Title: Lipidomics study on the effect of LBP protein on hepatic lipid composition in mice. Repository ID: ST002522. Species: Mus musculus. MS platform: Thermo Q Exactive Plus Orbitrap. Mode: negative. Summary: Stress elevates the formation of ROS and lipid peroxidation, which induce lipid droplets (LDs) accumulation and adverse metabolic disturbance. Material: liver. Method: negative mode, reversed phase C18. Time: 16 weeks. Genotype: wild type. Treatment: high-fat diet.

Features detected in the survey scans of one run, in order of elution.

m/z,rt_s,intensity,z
443.828,1249,1.4e5,-
676.793,1249,1.3e5,-
410.862,1249,1.2e5,-
581.821,1249,1.2e5,-
412.849,1249,1.0e5,-
393.891,1249,1.0e5,-
513.833,1249,9.6e4,-
532.863,1249,9.6e4,-
744.780,1249,8.3e4,-
656.814,1249,8.2e4,-
386.857,1249,8.1e4,-
478.849,1249,7.6e4,-
649.807,1249,7.2e4,-
452.845,1249,7.2e4,-
553.826,1249,7.1e4,-
301.540,1249,6.0e4,-
383.878,1249,5.3e4,-
365.886,1249,4.6e4,-
239.948,1251,3.3e5,-
225.896,1251,2.8e5,-
262.805,1251,2.5e5,-
802.557,1251,1.5e5,-
804.572,1251,1.4e5,-
272.834,1251,1.3e5,-
232.930,1251,8.7e4,-
411.878,1251,6.8e4,-
398.884,1251,4.1e4,-
386.128,1251,4.0e4,-
614.824,1252,1.0e5,-
363.940,1252,9.5e4,-
864.780,1252,8.5e4,-
818.787,1252,8.1e4,-
812.768,1252,6.3e4,-
621.814,1252,5.5e4,-
689.802,1252,4.8e4,-
294.951,1253,3.2e5,-
724.802,1253,1.1e5,-
572.849,1253,9.6e4,-
792.789,1253,9.0e4,-
740.780,1253,8.3e4,-
536.819,1253,8.1e4,-
296.949,1253,6.2e4,-
226.964,1255,3.4e5,-
254.915,1255,2.6e5,-
660.820,1255,1.7e5,-
712.833,1255,1.4e5,-
728.807,1255,1.3e5,-
556.877,1255,9.9e4,-
336.939,1255,7.9e4,-
628.870,1255,6.9e4,-
672.792,1255,5.4e4,-
764.844,1255,5.2e4,-
228.962,1255,4.9e4,-
325.904,1255,4.1e4,-
702.808,1256,9.0e4,-
316.873,1256,8.9e4,-
826.556,1256,7.4e4,-
696.857,1256,6.5e4,-
885.545,1256,5.7e4,-
439.834,1256,5.5e4,-
493.850,1256,4.2e4,-
754.820,1256,4.0e4,-
560.883,1258,8.6e4,-
770.796,1258,5.8e4,-
488.889,1258,5.7e4,-
922.748,1258,4.6e4,-
352.910,1258,4.5e4,-
509.835,1258,4.3e4,-
443.863,1258,4.2e4,-
400.845,1259,7.9e4,-
604.807,1260,6.7e4,-
513.340,1260,4.1e4,-
582.805,1262,4.4e4,-
786.772,1263,6.4e4,-
802.749,1264,4.2e4,-
332.858,1266,7.6e4,-
272.796,1270,3.3e5,-
802.557,1270,2.9e5,-
804.571,1270,2.6e5,-
307.854,1270,2.3e5,-
349.864,1270,2.2e5,-
445.847,1270,1.9e5,-
239.948,1270,1.7e5,-
338.857,1270,1.6e5,-
221.023,1270,1.6e5,-
207.917,1270,1.5e5,-
404.844,1270,1.5e5,-
521.771,1270,1.5e5,-
377.859,1270,1.4e5,-
534.801,1270,1.3e5,-
350.909,1270,1.2e5,-
466.814,1270,9.6e4,-
670.776,1270,9.2e4,-
266.150,1270,9.1e4,-
417.852,1270,8.2e4,-
470.835,1270,7.7e4,-
375.841,1270,6.7e4,-
340.834,1270,6.2e4,-
485.839,1270,6.1e4,-
270.749,1270,6.1e4,-
